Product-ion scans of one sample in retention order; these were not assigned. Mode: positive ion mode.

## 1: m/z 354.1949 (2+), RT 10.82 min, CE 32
Major (> 33 %):
373.1681
Moderate (8–33 %):
299.2001; 300.2039; 374.1715; 391.1793
Minor (≤ 8 %):
81.0698; 93.0696; 95.0849; 107.0851; 129.0697; 131.0854; 143.0851; 145.0652; 145.1012; 147.0808; 157.1015; 159.1166; 171.1161; 183.1172; 185.1324; 201.1262; 257.1517; 275.1641; 281.1892; 317.2082; 318.2146; 329.1424; 392.1781

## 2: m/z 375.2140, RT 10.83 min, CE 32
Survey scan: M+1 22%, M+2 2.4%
Major (> 33 %):
375.2141
Minor (≤ 8 %):
357.1989

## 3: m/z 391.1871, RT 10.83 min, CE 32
Major (> 33 %):
249.0798; 373.1687
Moderate (8–33 %):
267.0906; 329.1420; 355.1587
Minor (≤ 8 %):
153.0237; 167.0377; 181.0540; 209.0477; 248.0709; 266.0821; 275.0966; 293.1095; 300.1035; 337.1494; 347.1587

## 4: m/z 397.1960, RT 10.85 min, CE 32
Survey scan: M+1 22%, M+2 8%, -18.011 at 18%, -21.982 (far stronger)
Major (> 33 %):
397.1965
Moderate (8–33 %):
379.1886
Minor (≤ 8 %):
153.9004; 281.1142; 357.2044

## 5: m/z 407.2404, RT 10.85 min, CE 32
Major (> 33 %):
371.1300; 389.1404
Moderate (8–33 %):
283.0629; 309.0779; 375.2054
Minor (≤ 8 %):
67.0547; 72.9379; 189.0072; 199.0245; 227.0544; 265.0614; 273.0609; 277.0611; 291.0763; 305.1026; 321.0929; 331.1055; 337.1108; 353.1239; 357.1960; 363.1335; 371.2256; 387.1286; 390.1464

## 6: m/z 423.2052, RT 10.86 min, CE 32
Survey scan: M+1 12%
Major (> 33 %):
293.1067; 391.1797
Moderate (8–33 %):
275.0969; 369.2083; 373.1687; 409.1901
Minor (≤ 8 %):
81.0700; 302.7861; 307.1177; 311.1161; 315.1246; 323.2032; 333.1370; 342.2100; 351.1963; 355.1597; 387.2231; 391.2971; 405.1955

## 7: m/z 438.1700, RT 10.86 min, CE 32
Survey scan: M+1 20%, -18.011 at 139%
Major (> 33 %):
55.9349; 294.1706; 338.1904; 343.1192; 377.1107; 388.1338; 406.1450; 420.1595

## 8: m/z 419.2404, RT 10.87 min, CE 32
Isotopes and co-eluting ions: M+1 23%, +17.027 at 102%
Major (> 33 %):
419.2439
Minor (≤ 8 %):
110.1452; 164.8130; 369.1253; 387.1412; 401.2353

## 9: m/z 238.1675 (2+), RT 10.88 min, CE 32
Major (> 33 %):
224.0644; 229.1620; 238.1674
Moderate (8–33 %):
84.9597; 145.0854; 180.1230; 194.1236; 197.9280; 208.0708; 215.1651; 215.6638; 223.9405; 225.0437; 229.6624; 241.0371
Minor (≤ 8 %):
57.7869; 70.0647; 73.0465; 73.5423; 87.0785; 100.0752; 114.1034; 129.0680; 179.9184; 206.6516; 207.1670

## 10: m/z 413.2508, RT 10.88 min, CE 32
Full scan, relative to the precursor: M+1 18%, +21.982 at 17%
Major (> 33 %):
413.2559
Minor (≤ 8 %):
91.0542; 140.0628; 171.0063; 189.0157; 255.1216; 301.1414; 376.7445; 385.7409; 395.1784

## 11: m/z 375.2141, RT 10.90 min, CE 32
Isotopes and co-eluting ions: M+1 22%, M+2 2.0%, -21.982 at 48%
Major (> 33 %):
375.2140
Minor (≤ 8 %):
357.2047

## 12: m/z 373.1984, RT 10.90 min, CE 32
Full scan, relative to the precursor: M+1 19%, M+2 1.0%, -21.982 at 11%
Major (> 33 %):
373.1984
Minor (≤ 8 %):
355.1882

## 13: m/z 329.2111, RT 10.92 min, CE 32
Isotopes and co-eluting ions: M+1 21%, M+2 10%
Major (> 33 %):
98.9850; 243.1762; 329.2091
Moderate (8–33 %):
69.0698; 81.0694; 85.0290; 97.8625; 129.0703; 145.1019; 155.0844; 159.1185; 169.1007; 208.8871; 225.1651; 297.1858; 311.2064

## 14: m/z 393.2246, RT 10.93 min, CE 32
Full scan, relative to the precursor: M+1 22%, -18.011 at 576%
Major (> 33 %):
393.2277
Minor (≤ 8 %):
64.9821; 78.0284; 134.0959; 216.1805; 302.7933; 375.2161

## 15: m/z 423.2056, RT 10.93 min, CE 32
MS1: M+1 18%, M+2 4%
Major (> 33 %):
405.1976; 423.2082
Moderate (8–33 %):
355.1604; 373.1681; 391.1797
Minor (≤ 8 %):
91.0536; 93.0707; 178.9828; 189.0090; 223.0653; 241.0742; 248.0744; 249.0808; 267.0929; 293.1102; 319.1631; 323.2051; 329.1449; 347.1559; 369.2157; 379.1443; 387.2011; 403.2096

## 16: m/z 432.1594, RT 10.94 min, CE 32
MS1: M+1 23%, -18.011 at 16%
Major (> 33 %):
55.9347; 260.0496; 277.0522; 278.0606; 414.1505; 432.1603
Moderate (8–33 %):
71.9295; 72.9372; 90.9478; 144.9589; 165.9708; 182.9740; 194.9745; 196.9898; 204.9939; 223.0041; 258.0349; 259.0439; 292.0418; 294.0550; 295.0632; 296.0708; 331.0665; 333.0811; 359.0905; 370.1296; 396.1444
Minor (≤ 8 %):
371.1301

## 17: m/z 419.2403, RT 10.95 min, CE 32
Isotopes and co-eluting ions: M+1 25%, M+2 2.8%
Major (> 33 %):
419.2403
Minor (≤ 8 %):
401.2267

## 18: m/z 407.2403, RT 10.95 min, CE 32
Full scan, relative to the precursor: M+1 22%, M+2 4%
Major (> 33 %):
389.1401; 389.2397
Moderate (8–33 %):
70.8890; 111.9422; 253.0627; 309.0724; 312.3542; 371.1344; 375.2152

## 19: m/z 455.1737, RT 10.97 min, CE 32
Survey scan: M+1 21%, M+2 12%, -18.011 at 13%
Major (> 33 %):
423.1621; 437.1644
Moderate (8–33 %):
132.9974; 172.9928; 187.0052; 191.0010; 213.0217; 215.0377; 283.0648; 387.1431; 397.1914; 419.1568; 441.1776
Minor (≤ 8 %):
60.9404; 81.0693; 144.9959; 156.9967; 176.9836; 201.8628; 205.0248; 227.0325; 341.0996; 405.1532; 435.1442

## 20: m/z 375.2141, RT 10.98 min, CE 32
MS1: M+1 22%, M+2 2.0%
Major (> 33 %):
375.2141
Minor (≤ 8 %):
357.2037

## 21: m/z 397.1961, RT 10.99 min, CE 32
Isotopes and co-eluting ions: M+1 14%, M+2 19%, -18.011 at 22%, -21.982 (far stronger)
Major (> 33 %):
397.1963
Moderate (8–33 %):
379.1853
Minor (≤ 8 %):
281.1162; 282.1116; 347.1561; 357.2044; 365.1648; 383.1697

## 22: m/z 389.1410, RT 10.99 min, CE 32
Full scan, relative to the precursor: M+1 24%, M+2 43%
Major (> 33 %):
371.1365; 389.1379
Moderate (8–33 %):
357.1988
Minor (≤ 8 %):
55.9346; 70.9587; 72.9374; 81.0698; 84.0803; 95.0859; 178.9794; 192.9907; 199.0226; 200.0235; 213.0348; 227.0472; 259.0687; 265.0606; 301.1051; 319.1208; 329.0925; 331.1031; 347.0975; 348.2543; 349.1132; 353.1250; 369.1090; 375.2023; 387.1312

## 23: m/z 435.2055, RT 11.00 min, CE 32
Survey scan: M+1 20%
Major (> 33 %):
435.2038
Moderate (8–33 %):
399.1833; 417.1946
Minor (≤ 8 %):
80.1117; 81.0702; 193.0536; 207.0699; 225.0791; 249.0793; 267.0909; 275.0956; 285.0989; 293.1046; 311.1119; 329.1787; 335.2018; 347.1818; 355.1672; 373.1684; 381.1709

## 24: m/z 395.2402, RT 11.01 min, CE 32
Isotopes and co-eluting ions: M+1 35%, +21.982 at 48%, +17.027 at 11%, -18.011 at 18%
Major (> 33 %):
395.2357
Moderate (8–33 %):
377.2405
Minor (≤ 8 %):
95.9344; 154.1294; 186.7922; 349.1624; 359.2247

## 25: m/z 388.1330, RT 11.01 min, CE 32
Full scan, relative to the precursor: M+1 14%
Major (> 33 %):
356.1887
Moderate (8–33 %):
330.0988; 344.1097; 352.9899; 370.1282; 371.1350

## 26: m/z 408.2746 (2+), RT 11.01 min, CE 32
Major (> 33 %):
102.0531; 262.1797; 308.1841; 372.1362; 390.1388; 390.2422
Moderate (8–33 %):
81.0698; 102.0663; 235.1555; 340.2390; 389.1274; 391.1511

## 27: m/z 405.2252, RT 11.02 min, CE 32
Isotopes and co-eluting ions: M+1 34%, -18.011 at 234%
Major (> 33 %):
373.1878
Moderate (8–33 %):
303.1571; 387.1265; 387.2144; 391.1821; 403.2084
Minor (≤ 8 %):
366.8468

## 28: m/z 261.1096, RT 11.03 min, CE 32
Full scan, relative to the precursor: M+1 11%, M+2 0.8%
Major (> 33 %):
261.1092
Minor (≤ 8 %):
135.0122; 243.1358; 254.2947

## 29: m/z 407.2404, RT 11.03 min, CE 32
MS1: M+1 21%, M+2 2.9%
Major (> 33 %):
407.2408
Minor (≤ 8 %):
283.0615; 337.1284; 371.1329; 375.2043; 389.1329; 389.2316

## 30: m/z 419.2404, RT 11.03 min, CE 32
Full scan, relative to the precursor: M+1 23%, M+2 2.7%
Major (> 33 %):
419.2401
Minor (≤ 8 %):
401.2292

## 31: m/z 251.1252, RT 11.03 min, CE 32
Major (> 33 %):
251.1224
Moderate (8–33 %):
173.0084; 188.9693; 206.9820; 218.9808; 236.9916
Minor (≤ 8 %):
56.0767; 80.9472; 98.9838; 161.0085; 173.0410; 193.0802; 219.0148; 220.9926

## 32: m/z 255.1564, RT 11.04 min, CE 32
Major (> 33 %):
84.9597; 139.0741; 196.9196; 225.0456; 227.0227; 240.9394; 241.0354
Moderate (8–33 %):
80.9483; 87.0283; 93.0700; 99.0676; 99.0813; 123.0417; 143.0847; 145.0998; 157.1038; 167.8447; 171.0831; 173.1312; 180.9212; 199.1466; 211.0286; 212.9447; 223.0641; 240.8857; 241.9531

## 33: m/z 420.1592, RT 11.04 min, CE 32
Major (> 33 %):
330.0916; 401.2327; 402.2318
Moderate (8–33 %):
55.9343; 105.0539; 105.0673; 122.9271; 291.8668; 348.0991; 388.1339

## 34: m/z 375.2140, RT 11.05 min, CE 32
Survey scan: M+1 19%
Major (> 33 %):
375.2141
Minor (≤ 8 %):
357.2014

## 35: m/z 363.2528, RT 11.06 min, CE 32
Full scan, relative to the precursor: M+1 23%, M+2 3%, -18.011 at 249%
Major (> 33 %):
81.0699; 131.0856; 309.2210; 327.2314; 345.2422; 363.2556
Moderate (8–33 %):
67.0541; 69.0699; 79.0544; 93.0698; 95.0854; 99.0805; 105.0703; 107.0857; 111.0803; 119.0856; 125.0607; 129.0701; 133.1008; 143.0663; 145.1013; 159.1162; 171.1167; 173.1323; 185.1313; 233.1544; 247.1705; 287.2012

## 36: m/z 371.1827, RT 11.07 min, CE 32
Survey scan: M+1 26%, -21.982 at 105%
Major (> 33 %):
371.1823
Minor (≤ 8 %):
353.1715

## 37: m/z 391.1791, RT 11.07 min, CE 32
Major (> 33 %):
149.0233; 373.1499
Moderate (8–33 %):
203.0449; 355.1435
Minor (≤ 8 %):
55.9348; 57.0700; 71.0860; 72.9372; 81.0694; 95.0847; 167.0351; 227.0366; 243.0898; 267.0880; 277.0952; 305.0875; 331.1214; 333.1447; 349.1366; 353.1191; 371.1343; 389.1390

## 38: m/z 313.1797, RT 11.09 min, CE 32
Major (> 33 %):
91.0543; 299.0612; 313.1789
Moderate (8–33 %):
149.0241; 171.0813; 229.1239; 237.1270; 281.0492; 283.0328; 295.1633
Minor (≤ 8 %):
117.0703; 121.0649; 123.0804; 131.0845; 143.0863; 145.1021; 155.0860; 159.0804; 187.1133; 211.1129; 219.1199; 220.8838; 235.1508; 255.1384; 296.9539; 297.0477; 298.9825; 300.0610

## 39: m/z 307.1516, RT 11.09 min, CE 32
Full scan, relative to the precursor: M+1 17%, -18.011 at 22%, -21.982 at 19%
Major (> 33 %):
80.9480; 84.9594; 112.1128; 202.8730; 206.8893; 218.8671

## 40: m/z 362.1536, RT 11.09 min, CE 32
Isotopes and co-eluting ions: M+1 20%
Major (> 33 %):
55.9349; 56.9414; 102.0912; 137.0598; 329.8629; 344.2297; 347.8620; 362.1545

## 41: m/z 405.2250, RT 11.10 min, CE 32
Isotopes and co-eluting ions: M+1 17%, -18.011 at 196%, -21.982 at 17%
Major (> 33 %):
373.1702; 391.1788; 405.2289
Moderate (8–33 %):
355.1587; 387.1217
Minor (≤ 8 %):
53.9431; 76.9603; 121.8535; 303.1513; 318.1127; 329.1430; 345.1711; 347.1504; 369.2146; 391.2832

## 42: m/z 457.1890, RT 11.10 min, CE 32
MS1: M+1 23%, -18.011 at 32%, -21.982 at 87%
Major (> 33 %):
370.2962; 425.1909

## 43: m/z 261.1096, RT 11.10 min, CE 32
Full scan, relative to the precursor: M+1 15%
Major (> 33 %):
261.1094
Minor (≤ 8 %):
135.0121

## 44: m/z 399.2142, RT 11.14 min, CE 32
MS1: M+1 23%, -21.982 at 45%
Major (> 33 %):
399.2145
Minor (≤ 8 %):
67.0543; 84.0802; 271.1199; 302.7828; 305.1393; 367.1553; 381.2020

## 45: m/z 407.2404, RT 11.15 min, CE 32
Major (> 33 %):
407.2465
Moderate (8–33 %):
389.1400
Minor (≤ 8 %):
81.0706; 84.0813; 293.0700; 308.8514; 357.2552; 371.1725; 375.2103

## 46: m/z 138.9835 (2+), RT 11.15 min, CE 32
Major (> 33 %):
115.5154; 152.0961; 197.5022; 240.7143

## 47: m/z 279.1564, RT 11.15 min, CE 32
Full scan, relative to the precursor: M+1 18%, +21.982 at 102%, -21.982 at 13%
Major (> 33 %):
149.0238; 279.1591
Moderate (8–33 %):
84.9602; 232.9280; 233.0705
Minor (≤ 8 %):
59.0526; 80.9481; 89.9184; 167.0869; 195.0731; 208.8846; 218.8690; 235.8943; 251.0810; 261.1567; 265.1125

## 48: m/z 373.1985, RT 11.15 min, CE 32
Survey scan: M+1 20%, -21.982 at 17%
Major (> 33 %):
373.1985
Minor (≤ 8 %):
355.1878

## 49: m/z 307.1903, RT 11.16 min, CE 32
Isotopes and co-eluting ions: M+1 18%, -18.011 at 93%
Major (> 33 %):
67.0543; 71.0129; 81.0337; 81.0700; 91.0541; 105.0698; 117.0701; 119.0858; 129.0701; 131.0856; 143.0857; 145.0656; 145.1017; 201.1639; 215.1788; 217.1593; 219.1749; 243.1743; 247.1708; 261.1847; 271.1684; 289.1807
Moderate (8–33 %):
79.0542; 93.0704; 121.1012; 141.0693; 147.0805; 175.1488

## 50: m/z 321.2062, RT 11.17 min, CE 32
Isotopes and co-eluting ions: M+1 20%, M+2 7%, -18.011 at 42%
Major (> 33 %):
117.0697; 131.0854; 243.1751; 271.1713; 275.2018; 289.1796; 303.1962
Moderate (8–33 %):
67.0546; 81.0703; 85.0284; 91.0548; 95.0864; 105.0701; 119.0864; 129.0709; 141.0701; 143.0863; 145.0653; 145.1019; 155.0865; 159.0802; 169.1030; 173.0984; 201.1634; 215.1794; 225.1646; 229.1607; 261.1862

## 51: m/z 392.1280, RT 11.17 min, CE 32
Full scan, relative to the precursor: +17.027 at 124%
Major (> 33 %):
55.9346; 72.9375; 149.0237; 190.9795; 204.9966; 206.0026; 223.0058; 224.0130; 262.0680; 290.0983; 294.0947; 316.1129; 360.1118
Moderate (8–33 %):
71.9294; 90.9481; 118.9421; 137.9763; 144.9593; 150.0264; 165.9702; 178.9781; 182.9725; 221.8858; 242.1149; 246.1086; 280.0879; 334.1329; 378.1231

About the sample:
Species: Homo sapiens
Mass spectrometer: Thermo Q Exactive HF-X Orbitrap
Birth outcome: Not-live birth
Clinical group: normal semen quality
Material: seminal plasma
Run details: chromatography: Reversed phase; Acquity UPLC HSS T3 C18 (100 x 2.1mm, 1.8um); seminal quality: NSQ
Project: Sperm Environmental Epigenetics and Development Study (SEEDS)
